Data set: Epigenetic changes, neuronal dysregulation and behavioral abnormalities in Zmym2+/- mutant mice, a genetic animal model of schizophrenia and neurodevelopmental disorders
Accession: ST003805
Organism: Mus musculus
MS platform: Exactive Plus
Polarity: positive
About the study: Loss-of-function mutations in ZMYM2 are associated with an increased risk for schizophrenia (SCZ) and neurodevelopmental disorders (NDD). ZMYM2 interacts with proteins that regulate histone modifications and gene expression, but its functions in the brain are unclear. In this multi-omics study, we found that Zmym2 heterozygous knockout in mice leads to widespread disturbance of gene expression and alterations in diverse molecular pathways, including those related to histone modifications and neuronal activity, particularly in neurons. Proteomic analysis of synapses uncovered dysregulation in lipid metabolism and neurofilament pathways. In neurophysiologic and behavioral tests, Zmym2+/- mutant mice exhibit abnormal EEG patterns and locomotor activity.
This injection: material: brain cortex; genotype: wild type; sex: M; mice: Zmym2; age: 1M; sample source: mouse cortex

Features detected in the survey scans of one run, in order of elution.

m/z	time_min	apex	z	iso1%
487.258	5.27	1.6e5	-	-
227.183	5.27	1.1e5	-	-
612.447	5.27	1.1e5	-	-
626.462	5.27	9.9e4	-	-
379.321	5.27	2.9e5	-	-
486.378	5.27	2.6e5	-	-
700.589	5.27	2.5e5	-	-
474.273	5.27	2.2e5	-	-
512.431	5.27	2.0e5	1	38
482.360	5.27	1.8e5	-	-
391.318	5.27	1.6e5	-	-
584.451	5.27	2.8e5	-	-
612.483	5.27	2.7e5	-	-
514.410	5.27	2.5e5	-	-
442.389	5.27	2.5e5	-	-
354.337	5.28	5.1e5	-	-
427.341	5.28	3.0e5	-	-
601.335	5.28	2.3e5	-	-
759.529	5.28	7.4e5	-	-
817.535	5.28	4.4e5	-	-
444.217	5.28	3.8e5	-	-
688.580	5.28	3.4e5	-	-
437.362	5.28	3.3e5	-	-
438.244	5.29	6.6e5	-	-
364.333	5.29	4.7e5	-	-
714.473	5.29	7.8e5	1	58
421.254	5.29	6.9e5	-	-
498.415	5.29	4.8e5	-	-
500.394	5.29	4.5e5	-	-
813.501	5.29	3.4e5	-	-
373.311	5.29	3.2e5	-	-
515.396	5.30	7.9e5	2	71
680.535	5.30	3.8e5	-	-
388.323	5.30	6.1e5	-	-
289.274	5.30	3.4e5	-	-
441.357	5.31	4.2e5	-	-
556.457	5.31	3.3e5	-	-
690.533	5.31	4.7e5	-	-
265.252	5.31	2.2e5	-	-
362.338	5.31	3.3e5	-	-
444.368	5.31	3.2e5	-	-
458.384	5.31	2.6e5	-	-
598.468	5.31	2.5e5	-	-
285.243	5.31	2.4e5	-	-
259.254	5.31	2.1e5	-	-
358.368	5.32	4.5e5	-	-
455.373	5.32	4.3e5	-	-
526.314	5.33	3.1e5	-	-
493.275	5.33	2.7e5	-	-
487.258	5.33	2.4e5	-	-
343.284	5.33	2.2e5	-	-
378.335	5.33	2.0e5	-	-
483.224	5.34	4.8e5	-	-
700.590	5.34	3.6e5	1	47
727.601	5.34	2.5e5	1	49
584.452	5.34	1.9e5	-	-
393.336	5.34	1.8e5	-	-
430.389	5.34	1.7e5	-	-
329.269	5.34	1.7e5	-	-
422.257	5.34	1.6e5	-	-
437.362	5.34	1.3e5	-	-
375.311	5.35	1.7e5	-	-
357.280	5.35	1.7e5	-	-
435.309	5.35	1.7e5	-	-
463.340	5.35	1.5e5	-	-
272.258	5.35	9.0e4	-	-
431.279	5.35	8.4e4	-	-
484.400	5.35	3.2e5	-	-
500.395	5.35	2.0e5	-	-
500.215	5.35	1.5e5	-	-
505.206	5.35	1.5e5	-	-
472.363	5.35	1.4e5	-	-
568.202	5.35	9.5e4	-	-
372.348	5.35	2.9e5	-	-
524.371	5.35	2.7e5	1	35
672.526	5.35	2.1e5	-	-
716.552	5.35	1.6e5	-	-
370.332	5.35	1.6e5	-	-
256.264	5.35	1.3e5	-	-
371.239	5.35	9.3e4	-	-
281.248	5.35	8.1e4	-	-
355.321	5.36	4.5e5	-	-
432.227	5.36	2.9e5	-	-
355.284	5.36	2.5e5	-	-
709.539	5.36	2.2e5	-	-
363.287	5.36	1.8e5	-	-
540.426	5.36	1.6e5	-	-
486.379	5.36	1.5e5	-	-
610.335	5.36	1.4e5	-	-
547.400	5.36	1.3e5	-	-
499.189	5.36	1.2e5	-	-
499.419	5.36	1.2e5	-	-
474.274	5.36	1.0e5	-	-
241.216	5.36	9.5e4	-	-
640.479	5.36	9.2e4	-	-
379.262	5.36	1.7e5	-	-
541.450	5.36	1.1e5	-	-
456.368	5.36	1.1e5	-	-
449.362	5.36	1.0e5	-	-
585.456	5.36	8.2e4	-	-
459.351	5.36	8.1e4	-	-
415.361	5.36	7.9e4	-	-
341.305	5.37	4.0e5	1	33
628.500	5.37	2.4e5	-	-
502.374	5.37	1.8e5	-	-
583.476	5.37	8.6e4	-	-
389.326	5.37	8.6e4	-	-
302.268	5.37	7.1e4	-	-
444.405	5.37	1.7e5	-	-
332.316	5.37	1.4e5	-	-
251.047	5.37	1.1e5	-	-
654.495	5.37	1.0e5	-	-
666.531	5.37	8.4e4	-	-
517.205	5.37	8.0e4	-	-
540.447	5.38	3.6e5	-	-
584.473	5.38	3.1e5	1	38
433.295	5.38	1.8e5	1	38
323.294	5.38	1.6e5	-	-
476.358	5.38	1.4e5	-	-
437.375	5.38	1.1e5	-	-
708.542	5.38	1.1e5	-	-
382.331	5.38	8.5e4	-	-
610.468	5.38	8.4e4	-	-
379.321	5.38	4.3e5	-	-
383.316	5.38	3.6e5	-	-
496.421	5.38	3.3e5	-	-
412.351	5.38	1.0e5	-	-
441.321	5.38	9.2e4	-	-
629.504	5.38	9.1e4	-	-
638.499	5.38	8.7e4	-	-
353.341	5.38	8.7e4	-	-
399.311	5.38	7.5e4	-	-
655.315	5.38	7.4e4	-	-
451.325	5.38	7.0e4	-	-
452.395	5.39	3.2e5	-	-
320.316	5.39	1.3e5	-	-
572.236	5.39	7.7e4	-	-
447.345	5.39	7.2e4	-	-
303.289	5.39	3.2e5	1	28
414.358	5.39	2.4e5	-	-
400.342	5.39	1.6e5	1	36
405.298	5.39	1.6e5	-	-
397.331	5.39	7.9e5	1	31
428.374	5.39	3.8e5	1	23
419.314	5.39	3.3e5	1	22
408.368	5.39	3.0e5	-	-
347.315	5.39	2.1e5	-	-
365.306	5.39	1.9e5	-	-
361.310	5.39	1.7e5	-	-
311.295	5.39	1.1e5	-	-
542.406	5.39	8.5e4	-	-
391.342	5.39	8.4e4	-	-
258.206	5.39	7.8e4	-	-
613.487	5.39	7.8e4	-	-
697.472	5.39	7.2e4	-	-
455.386	5.39	7.1e4	-	-
582.438	5.39	7.0e4	-	-
364.342	5.40	2.8e5	1	23
329.248	5.40	2.7e5	1	18
367.195	5.40	2.3e5	-	-
373.211	5.40	1.2e5	-	-
380.324	5.40	1.1e5	-	-
430.889	5.40	7.9e4	-	-
467.279	5.40	7.6e4	-	-
435.182	5.40	7.4e4	-	-
453.398	5.40	1.0e5	-	-
461.360	5.40	1.0e5	-	-
360.290	5.41	3.1e5	1	22
314.305	5.41	2.3e5	1	23
620.505	5.41	8.3e4	-	-
371.327	5.41	8.0e4	-	-
427.390	5.41	5.9e5	1	28
464.314	5.41	4.2e5	1	34
579.510	5.41	1.9e5	1	38
395.278	5.41	1.2e5	-	-
508.376	5.42	1.0e5	-	-
435.347	5.42	8.0e4	-	-
270.279	5.43	1.1e5	-	-
331.300	5.43	1.0e5	-	-
343.195	5.43	6.1e5	1	24
305.248	5.43	5.0e5	1	25
380.352	5.43	9.1e4	-	-
390.185	5.43	7.6e4	-	-
461.221	5.43	7.4e4	-	-
411.182	5.43	1.9e5	-	-
449.324	5.43	1.2e5	-	-
428.172	5.43	1.1e5	-	-
483.204	5.43	9.5e4	-	-
569.461	5.43	7.2e4	-	-
440.385	5.45	3.4e5	-	-
349.212	5.45	2.3e5	-	-
479.170	5.45	7.7e4	-	-
413.374	5.45	3.7e5	1	30
265.144	5.45	8.7e4	-	-
422.363	5.45	8.2e4	-	-
460.364	5.45	7.1e4	-	-
319.300	5.46	2.4e5	1	21
716.516	5.46	1.3e5	1	42
422.325	5.46	8.4e4	-	-
441.389	5.46	7.4e4	-	-
420.288	5.46	7.1e4	-	-
247.133	5.47	2.3e5	-	-
715.512	5.47	3.0e5	-	-
597.521	5.47	1.5e5	1	47
405.337	5.47	9.6e4	-	-
422.384	5.48	7.8e4	-	-
365.259	5.48	2.9e5	-	-
421.306	5.48	2.7e5	1	29
619.503	5.48	1.6e5	-	-
436.340	5.49	1.7e5	1	27
401.209	5.49	1.1e5	1	30
598.318	5.50	1.4e5	-	-
382.331	5.50	3.5e5	1	24
387.241	5.50	8.4e4	-	-
335.294	5.51	1.1e5	-	-
504.306	5.51	3.0e5	1	32
497.432	5.51	2.7e5	1	26
283.263	5.51	2.2e5	1	18
300.290	5.52	2.4e5	1	18
622.408	5.52	1.0e5	-	-
508.341	5.52	9.2e4	-	-
526.289	5.52	9.0e4	1	39
413.266	5.52	9.5e4	-	-
519.415	5.52	9.5e4	-	-
328.321	5.53	5.4e5	1	25
374.327	5.53	6.7e5	1	26
371.316	5.53	3.2e5	1	22
385.331	5.53	2.8e5	1	22
265.253	5.53	1.7e5	1	20
350.304	5.53	1.7e5	1	23
388.342	5.54	3.5e5	1	24
339.289	5.54	3.5e5	1	19
323.256	5.55	1.5e5	-	-
518.369	5.55	7.9e4	-	-
282.905	5.57	8.8e4	-	-
417.369	5.58	4.7e5	1	23
444.381	5.58	1.6e5	1	27
296.921	5.58	8.7e4	-	-
361.332	5.58	1.6e5	-	-
250.178	5.58	7.5e4	-	-
394.329	5.58	7.2e4	-	-
348.290	5.59	2.6e5	1	23
363.330	5.60	2.2e5	-	-
383.256	5.60	1.6e5	1	22
249.185	5.60	1.5e5	-	-
697.561	5.60	1.4e5	1	51
356.279	5.60	1.1e5	-	-
253.252	5.60	8.8e4	-	-
376.342	5.60	4.3e5	1	24
580.365	5.60	4.1e5	1	33
284.295	5.60	2.7e5	-	-
711.577	5.60	9.6e4	1	68
491.295	5.61	1.3e5	1	25
496.250	5.62	1.1e5	1	28
395.353	5.62	8.3e4	1	29
325.274	5.62	8.0e4	-	-
436.355	5.63	9.4e4	-	-
449.154	5.64	4.9e5	-	-
343.285	5.64	2.7e5	-	-
550.387	5.64	4.8e5	1	36
504.391	5.64	9.3e4	-	-
730.568	5.65	8.5e4	-	-
237.075	5.66	8.0e5	-	-
456.441	5.66	9.1e4	-	-
686.544	5.66	7.4e4	1	49
238.067	5.66	3.4e5	-	-
377.303	5.66	1.6e5	-	-
386.363	5.66	1.3e5	-	-
369.337	5.67	2.6e5	1	22
295.195	5.67	2.4e5	1	23
642.516	5.67	1.2e5	1	40
551.435	5.67	9.4e4	-	-
365.268	5.67	8.5e4	-	-
337.310	5.67	7.8e4	-	-
245.132	5.67	7.7e4	-	-
355.321	5.67	2.6e5	1	21
363.182	5.67	1.7e5	1	23
327.221	5.67	1.5e5	-	-
341.200	5.67	1.5e5	-	-
431.170	5.67	9.2e4	-	-
355.216	5.68	1.7e5	-	-
598.490	5.68	1.2e5	-	-
411.347	5.68	6.1e5	1	26
350.305	5.68	3.3e5	1	23
324.290	5.68	1.6e5	-	-
328.321	5.69	5.7e5	1	22
393.336	5.69	2.8e5	1	26
433.329	5.69	2.3e5	1	28
375.326	5.69	1.0e5	-	-
442.389	5.69	2.8e5	1	34
401.342	5.69	1.6e5	1	33
554.463	5.69	1.6e5	1	35
378.272	5.70	1.9e5	-	-
510.437	5.70	1.6e5	1	37
466.411	5.70	1.7e5	-	-
377.269	5.71	7.0e5	-	-
334.332	5.71	1.0e5	-	-
417.369	5.72	6.9e5	1	26
354.337	5.72	2.2e5	1	20
378.358	5.72	1.3e5	1	29
244.191	5.72	3.7e5	1	13
242.212	5.72	3.2e5	1	13
317.305	5.72	2.5e5	1	20
399.251	5.72	2.4e5	-	-
444.381	5.72	2.3e5	1	28
422.384	5.72	1.6e5	1	31
315.290	5.72	1.3e5	-	-
424.283	5.72	7.4e4	-	-
339.287	5.72	6.2e5	1	21
250.178	5.72	1.3e5	-	-
348.290	5.74	1.5e5	1	26
306.277	5.75	4.1e5	1	22
384.347	5.75	2.2e5	1	23
406.329	5.75	2.0e5	1	26
315.337	5.75	1.2e5	1	26
519.359	5.75	1.2e5	1	33
288.922	5.75	9.9e4	-	-
349.271	5.75	9.0e4	-	-
497.379	5.76	7.7e4	-	-
334.311	5.76	1.2e5	-	-
296.220	5.76	9.1e4	-	-
297.083	5.77	1.1e5	-	-
252.045	5.77	9.0e4	-	-
298.042	5.78	8.0e4	-	-
492.324	5.79	1.1e5	1	33
240.268	5.79	8.6e4	-	-
475.298	5.79	7.4e4	1	37
342.309	5.81	3.8e5	1	13
402.358	5.81	2.2e5	1	30
383.304	5.81	1.9e5	-	-
739.607	5.81	2.3e5	1	46
399.347	5.83	1.9e5	-	-
518.406	5.83	1.3e5	-	-
519.407	5.83	7.7e4	-	-
388.342	5.83	3.6e5	1	24
353.305	5.83	1.1e5	-	-
367.321	5.83	7.9e4	-	-
393.299	5.84	1.6e5	-	-
385.332	5.85	2.2e5	1	18
321.210	5.85	2.5e5	1	22
389.198	5.85	1.8e5	1	22
494.173	5.85	1.4e5	1	38
450.158	5.85	1.2e5	-	-
305.245	5.85	8.2e4	-	-
381.232	5.86	9.8e4	-	-
407.314	5.86	9.1e4	-	-
367.216	5.86	7.3e4	-	-
466.329	5.86	7.8e5	1	28
339.287	5.86	3.3e5	1	21
445.120	5.87	1.2e5	-	-
371.101	5.88	2.2e5	1	26
554.176	5.88	3.5e5	1	48
365.302	5.88	3.0e5	-	-
358.331	5.88	1.3e5	-	-
711.574	5.89	2.0e5	-	-
407.292	5.89	1.6e5	-	-
712.575	5.89	1.5e5	-	-
596.385	5.89	1.3e5	-	-
477.355	5.89	1.2e5	-	-
743.544	5.89	9.2e4	-	-
586.467	5.89	1.1e5	-	-
541.466	5.89	7.6e4	-	-
765.602	5.90	1.6e5	-	-
415.357	5.90	1.1e5	-	-
756.652	5.90	3.4e5	-	-
526.447	5.90	2.6e5	-	-
542.441	5.90	2.5e5	-	-
515.289	5.90	2.4e5	-	-
527.220	5.90	1.7e5	-	-
511.256	5.91	6.0e5	1	33
596.488	5.91	2.2e5	-	-
528.245	5.91	2.1e5	-	-
266.172	5.91	2.0e5	-	-
668.618	5.91	1.4e5	-	-
523.436	5.91	1.3e5	-	-
368.424	5.91	4.8e5	-	-
300.298	5.91	3.6e5	-	-
456.404	5.91	2.5e5	-	-
818.566	5.92	7.2e5	1	47
769.573	5.92	6.3e5	1	39
449.285	5.92	5.9e5	1	37
416.354	5.92	5.1e5	-	-
584.488	5.92	2.4e5	-	-
654.529	5.92	2.0e5	-	-
509.420	5.92	1.5e5	-	-
244.264	5.92	1.4e5	-	-
392.364	5.92	6.9e5	-	-
741.639	5.92	4.4e5	-	-
612.483	5.92	3.1e5	-	-
278.233	5.92	2.5e5	-	-
469.388	5.92	2.4e5	-	-
472.399	5.92	3.2e5	-	-
783.663	5.92	2.7e5	-	-
640.515	5.92	2.4e5	-	-
500.431	5.92	2.0e5	-	-
816.594	5.92	1.9e5	-	-
279.159	5.92	1.6e5	-	-
742.612	5.93	7.8e5	-	-
444.271	5.93	7.2e5	-	-
466.275	5.93	5.1e5	-	-
